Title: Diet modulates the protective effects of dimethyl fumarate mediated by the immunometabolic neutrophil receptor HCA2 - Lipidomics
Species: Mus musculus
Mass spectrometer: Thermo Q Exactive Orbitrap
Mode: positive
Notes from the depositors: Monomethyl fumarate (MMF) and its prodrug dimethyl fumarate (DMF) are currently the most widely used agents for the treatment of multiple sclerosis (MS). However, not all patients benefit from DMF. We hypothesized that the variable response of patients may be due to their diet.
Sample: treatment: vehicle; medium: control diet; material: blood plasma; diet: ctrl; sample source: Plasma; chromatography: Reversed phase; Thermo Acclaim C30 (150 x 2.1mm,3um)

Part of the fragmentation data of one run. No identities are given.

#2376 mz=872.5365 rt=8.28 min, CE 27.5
64.907|34, 69.054|71, 81.070|37, 86.097|360, 89.060|32, 91.948|69, 91.954|100, 146.982|910, 458.841|53, 599.502|250, 621.487|1000, 745.362|45, 745.480|400, 804.557|239, 822.721|49

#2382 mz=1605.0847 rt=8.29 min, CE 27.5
146.982|130, 184.074|1000, 197.070|103, 198.654|93, 213.184|82, 214.847|82, 251.647|102, 266.982|98, 345.565|104, 408.067|132, 440.379|117, 440.528|111, 525.951|110, 557.458|128, 595.470|168, 617.027|122, 742.461|146

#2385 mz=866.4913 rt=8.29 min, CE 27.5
67.082|111, 71.029|104, 89.060|196, 91.953|344, 161.859|114, 184.074|280, 243.998|183, 309.278|198, 415.223|170, 487.223|352, 538.254|144, 610.251|461, 633.008|126, 678.392|121, 866.490|1000

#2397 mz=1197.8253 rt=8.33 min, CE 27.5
91.953|369, 163.112|124, 219.175|702, 220.178|502, 221.182|221, 415.174|127, 563.230|572, 564.232|968, 565.236|1000, 566.237|400, 592.006|113, 619.290|263, 620.295|596, 621.298|597, 622.297|267, 675.353|170, 676.354|323, 677.366|562, 678.359|270, 730.309|151, 731.305|190, 732.299|134, 732.421|517, 733.429|627, 734.430|486, 846.547|218, 901.619|121, 902.619|120

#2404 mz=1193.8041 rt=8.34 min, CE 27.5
91.951|350, 146.983|109, 182.919|93, 203.106|117, 219.174|95, 259.170|1000, 260.173|291, 442.712|82, 453.102|97, 521.708|83, 524.035|78, 563.230|219, 619.287|173, 675.345|119, 780.834|91, 856.750|93

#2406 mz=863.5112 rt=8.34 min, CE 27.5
86.097|339, 91.950|1000, 146.982|451, 158.840|274, 228.216|286, 426.120|329, 538.396|367, 595.460|434, 703.189|332

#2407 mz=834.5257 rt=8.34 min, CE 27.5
86.097|85, 91.953|38, 146.982|106, 184.074|1000, 185.078|186, 186.078|66, 583.471|80

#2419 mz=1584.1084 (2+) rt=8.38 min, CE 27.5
542.492|350, 543.495|175, 595.472|157, 623.505|73, 624.506|41, 645.487|1000, 646.489|460, 646.586|39, 647.500|91, 666.487|398, 667.487|180, 668.492|32, 719.467|124, 725.559|234, 726.564|116, 769.479|515, 770.485|293, 771.490|73, 778.542|130, 828.554|575, 829.557|271, 830.558|105, 1635.065|31

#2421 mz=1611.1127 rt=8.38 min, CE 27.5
146.982|45, 184.074|1000, 645.489|94, 646.491|58, 769.485|32, 806.572|39

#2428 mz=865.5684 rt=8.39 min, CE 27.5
69.963|178, 91.949|1000, 95.133|181, 184.074|511, 193.062|209, 238.279|199, 614.665|254

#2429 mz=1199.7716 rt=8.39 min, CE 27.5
91.949|1000, 91.955|543, 236.093|240, 282.292|255, 333.976|255, 342.075|242, 558.979|300, 654.101|317, 1199.771|467

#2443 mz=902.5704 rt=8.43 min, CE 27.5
91.948|1000, 91.954|733, 194.847|419, 198.945|476, 214.881|501, 628.112|510

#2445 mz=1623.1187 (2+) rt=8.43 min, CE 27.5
478.331|74, 550.331|146, 623.505|113, 645.487|1000, 646.493|246, 769.481|562, 770.489|127, 806.574|209, 807.581|75, 820.581|51, 828.553|539, 829.555|136

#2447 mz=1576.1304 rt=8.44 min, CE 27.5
184.074|1000, 185.077|43

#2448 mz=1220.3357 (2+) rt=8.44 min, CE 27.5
184.074|1000, 185.078|47, 217.309|40, 224.444|36, 226.110|41, 243.017|41, 275.972|37, 623.509|66, 624.511|52, 645.487|547, 646.491|126, 769.482|246, 806.570|83, 828.551|221

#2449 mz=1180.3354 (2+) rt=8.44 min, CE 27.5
326.404|35, 438.362|33, 460.974|31, 501.304|33, 542.492|569, 543.496|138, 558.298|38, 623.503|79, 624.509|53, 645.487|1000, 646.488|256, 666.485|592, 667.485|152, 704.823|34, 725.560|278, 726.559|64, 769.482|450, 770.490|130, 828.555|343, 829.559|130

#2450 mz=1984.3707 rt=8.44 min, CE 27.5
184.074|1000, 185.077|36, 198.089|70, 209.854|34, 211.255|33, 212.147|31, 295.421|34, 368.069|35, 478.332|122, 550.336|79, 677.625|45, 785.211|46, 910.817|43

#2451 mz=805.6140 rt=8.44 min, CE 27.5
86.097|47, 91.951|88, 184.074|1000

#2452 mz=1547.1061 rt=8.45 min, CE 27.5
129.218|82, 132.358|84, 147.565|75, 156.599|84, 162.763|81, 173.920|104, 184.074|1000, 755.937|160, 945.610|160

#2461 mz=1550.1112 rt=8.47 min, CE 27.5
184.074|1000, 185.077|48

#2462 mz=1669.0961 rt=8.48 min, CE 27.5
122.733|35, 128.154|36, 146.982|102, 147.004|40, 184.074|1000, 185.077|94, 351.547|50, 353.559|57, 498.702|68, 504.010|60, 504.342|61, 507.772|76, 507.843|110, 639.722|65, 645.486|440, 646.494|235, 769.482|213, 828.549|118, 1599.445|107

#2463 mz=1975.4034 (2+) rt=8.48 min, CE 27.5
326.886|36, 395.650|41, 524.715|40, 542.492|266, 543.499|55, 544.247|48, 550.334|87, 623.510|76, 645.488|1000, 646.489|314, 666.487|334, 667.492|147, 725.558|344, 726.559|74, 769.479|736, 770.481|249, 806.570|389, 807.584|174, 828.555|989, 829.555|278, 830.562|49, 1612.135|57, 2095.855|51, 3364.566|48

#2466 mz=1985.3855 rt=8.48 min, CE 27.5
146.982|91, 159.613|38, 166.977|48, 177.094|43, 184.074|619, 198.089|123, 244.874|60, 267.329|55, 332.499|55, 542.490|279, 623.507|133, 641.612|66, 645.488|1000, 646.498|90, 666.485|323, 725.558|108, 769.483|494, 828.557|327

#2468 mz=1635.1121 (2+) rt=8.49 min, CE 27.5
623.505|94, 624.508|53, 645.488|1000, 646.491|554, 769.480|560, 770.483|346, 828.554|502, 829.558|327

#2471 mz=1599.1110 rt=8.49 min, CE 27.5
136.029|91, 141.370|107, 146.982|152, 157.764|125, 168.638|131, 184.074|1000, 184.754|122, 414.620|156, 542.493|263, 645.490|600, 646.491|338, 666.488|219, 769.477|205, 828.557|194, 869.517|194, 927.100|177, 1217.158|220

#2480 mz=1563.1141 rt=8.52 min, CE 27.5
184.074|1000, 185.077|56

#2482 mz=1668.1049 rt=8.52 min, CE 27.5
125.000|43, 146.982|37, 184.074|1000, 185.077|55, 645.489|109, 769.488|33

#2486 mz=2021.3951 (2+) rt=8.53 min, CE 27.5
432.207|89, 478.332|82, 542.496|219, 543.699|67, 645.393|100, 645.488|1000, 646.489|506, 647.497|121, 666.489|387, 667.482|137, 725.563|196, 726.559|150, 769.481|867, 770.482|431, 771.483|103, 828.555|855, 829.556|637, 830.573|147, 853.786|84, 885.596|78, 1114.190|94, 1648.826|92, 1935.877|105, 2692.652|104

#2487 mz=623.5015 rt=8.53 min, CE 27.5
57.070|837, 67.054|355, 69.070|361, 71.086|1000, 79.055|661, 81.070|563, 85.102|452, 91.055|587, 91.948|737, 91.954|858, 93.070|469, 95.086|710, 105.070|627, 109.102|406, 117.071|402, 131.086|928, 181.840|345, 475.446|385, 574.601|368, 623.494|521

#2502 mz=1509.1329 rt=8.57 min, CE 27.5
125.000|36, 184.074|1000

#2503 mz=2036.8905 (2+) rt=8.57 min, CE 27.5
623.505|119, 645.487|1000, 646.491|303, 647.494|38, 666.485|33, 671.506|32, 769.480|634, 770.482|219, 820.593|57, 828.554|700, 829.559|269, 1634.123|41

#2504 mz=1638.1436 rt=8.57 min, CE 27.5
125.000|32, 184.074|1000, 185.077|50

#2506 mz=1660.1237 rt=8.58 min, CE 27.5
146.982|309, 198.089|56, 513.238|37, 623.504|83, 645.487|974, 649.525|96, 671.503|1000, 671.620|40, 769.480|326, 795.495|323, 828.555|171, 854.567|189

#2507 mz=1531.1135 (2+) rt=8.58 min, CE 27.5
507.879|37, 542.492|707, 623.514|34, 645.487|524, 666.485|1000, 725.559|632, 769.480|424, 828.553|421, 2234.399|36

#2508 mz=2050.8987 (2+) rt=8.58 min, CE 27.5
513.236|31, 623.508|68, 645.487|1000, 646.490|264, 666.478|30, 671.505|274, 672.510|85, 701.553|31, 769.481|700, 770.483|205, 795.500|167, 796.502|30, 828.553|738, 829.558|203, 854.570|213, 855.569|56, 3092.384|34

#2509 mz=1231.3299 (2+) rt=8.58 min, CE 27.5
577.564|35, 623.504|103, 645.487|1000, 646.490|303, 769.481|462, 770.483|166, 828.552|395, 829.560|150

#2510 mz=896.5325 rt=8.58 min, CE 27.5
86.097|248, 91.949|232, 91.956|70, 146.982|468, 507.817|42, 513.242|32, 623.500|110, 645.487|1000, 710.368|32, 769.480|298, 828.553|114

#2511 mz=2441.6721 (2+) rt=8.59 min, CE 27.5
418.993|52, 444.247|57, 593.022|49, 623.503|75, 645.487|1000, 646.490|431, 671.509|88, 769.485|553, 770.488|335, 795.495|63, 828.553|771, 829.556|390, 830.558|103, 854.573|87, 1857.851|78, 3452.014|103

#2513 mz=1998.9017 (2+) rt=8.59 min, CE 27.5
435.764|93, 468.507|88, 542.492|393, 635.912|88, 645.486|1000, 646.496|190, 666.482|384, 671.510|333, 672.510|117, 725.562|313, 768.605|97, 769.477|671, 770.489|149, 795.501|177, 828.554|893, 829.561|164, 854.574|305, 939.764|102, 3336.954|122

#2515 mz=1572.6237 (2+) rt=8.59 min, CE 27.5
227.076|181, 255.067|220, 542.495|437, 645.491|1000, 647.489|291, 666.489|813, 667.487|297, 725.557|333, 765.007|230, 769.485|748, 828.557|668, 829.562|406, 1865.238|323, 2132.533|321, 2887.665|348, 3060.637|315

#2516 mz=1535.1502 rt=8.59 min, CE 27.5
125.000|32, 184.074|1000

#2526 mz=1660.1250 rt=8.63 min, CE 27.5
146.982|426, 198.090|94, 441.240|35, 513.242|64, 577.569|57, 623.507|120, 624.513|54, 645.487|923, 646.491|492, 649.524|77, 650.528|51, 671.503|1000, 672.506|532, 701.559|41, 769.482|311, 770.482|165, 795.494|322, 796.500|183, 828.552|153, 829.559|116, 854.567|169, 855.574|104

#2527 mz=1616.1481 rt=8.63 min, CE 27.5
125.000|31, 146.982|45, 184.074|1000, 185.077|133, 186.079|53, 645.492|51, 646.493|31, 671.504|43

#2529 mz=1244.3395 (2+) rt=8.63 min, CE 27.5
198.089|31, 513.240|41, 577.564|85, 623.506|84, 645.487|1000, 646.490|254, 649.520|61, 671.503|533, 672.509|187, 701.557|99, 702.561|37, 760.634|47, 769.479|469, 770.485|110, 795.499|261, 796.501|67, 828.552|349, 829.557|95, 854.567|192, 855.573|62

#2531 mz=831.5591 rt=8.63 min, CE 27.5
86.097|95, 91.952|87, 146.982|113, 184.074|1000, 647.493|41, 648.500|117

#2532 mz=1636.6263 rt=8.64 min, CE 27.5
146.982|464, 184.073|335, 198.090|107, 441.240|42, 513.240|56, 556.110|40, 577.573|44, 578.567|79, 621.488|84, 623.508|125, 624.516|102, 625.519|57, 645.383|71, 645.488|942, 646.490|1000, 647.495|415, 671.503|188, 701.558|62, 702.569|39, 769.484|260, 770.485|401, 771.491|217, 795.492|53, 828.554|184, 829.559|216, 830.563|136, 854.579|50, 856.416|38

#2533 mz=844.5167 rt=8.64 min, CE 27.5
71.074|85, 86.097|616, 91.947|164, 91.953|658, 162.956|1000, 184.075|511, 299.993|115, 384.360|106, 486.054|105, 785.454|131, 841.860|121

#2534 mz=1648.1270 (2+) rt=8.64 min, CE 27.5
389.848|42, 567.779|49, 577.567|161, 578.568|75, 623.503|89, 624.514|50, 645.487|1000, 646.489|329, 647.492|57, 671.504|363, 672.508|144, 673.517|58, 701.565|116, 760.634|61, 769.481|610, 770.484|243, 790.322|53, 795.495|226, 796.503|94, 828.551|459, 829.562|261, 854.567|234, 966.191|54, 1134.737|55, 1170.193|56, 1687.087|57, 3032.595|70

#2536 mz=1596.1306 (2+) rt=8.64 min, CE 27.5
274.983|131, 346.207|108, 384.551|121, 542.493|389, 543.500|200, 570.898|148, 577.568|427, 578.563|173, 644.151|124, 645.487|1000, 646.498|284, 666.490|489, 671.505|505, 682.688|129, 700.578|156, 701.559|425, 725.561|428, 760.636|293, 769.484|461, 800.381|193, 828.562|380, 854.570|328, 1061.599|161, 1803.233|165

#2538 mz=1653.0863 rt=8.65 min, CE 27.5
114.568|125, 144.061|156, 146.982|485, 168.018|196, 173.810|187, 184.073|462, 196.480|174, 205.998|265, 219.266|187, 235.252|256, 243.885|199, 284.625|240, 320.699|248, 425.056|270, 487.410|288, 528.091|354, 645.492|666, 646.498|326, 671.505|1000, 672.515|370, 796.498|411

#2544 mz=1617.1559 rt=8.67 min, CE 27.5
146.982|68, 156.281|57, 169.233|67, 174.182|56, 184.074|1000, 185.077|145, 186.077|71, 198.088|104, 217.772|73, 232.635|65, 431.426|88, 496.296|85, 512.185|103, 577.563|190, 622.103|100, 645.481|173, 769.474|161, 1399.376|133
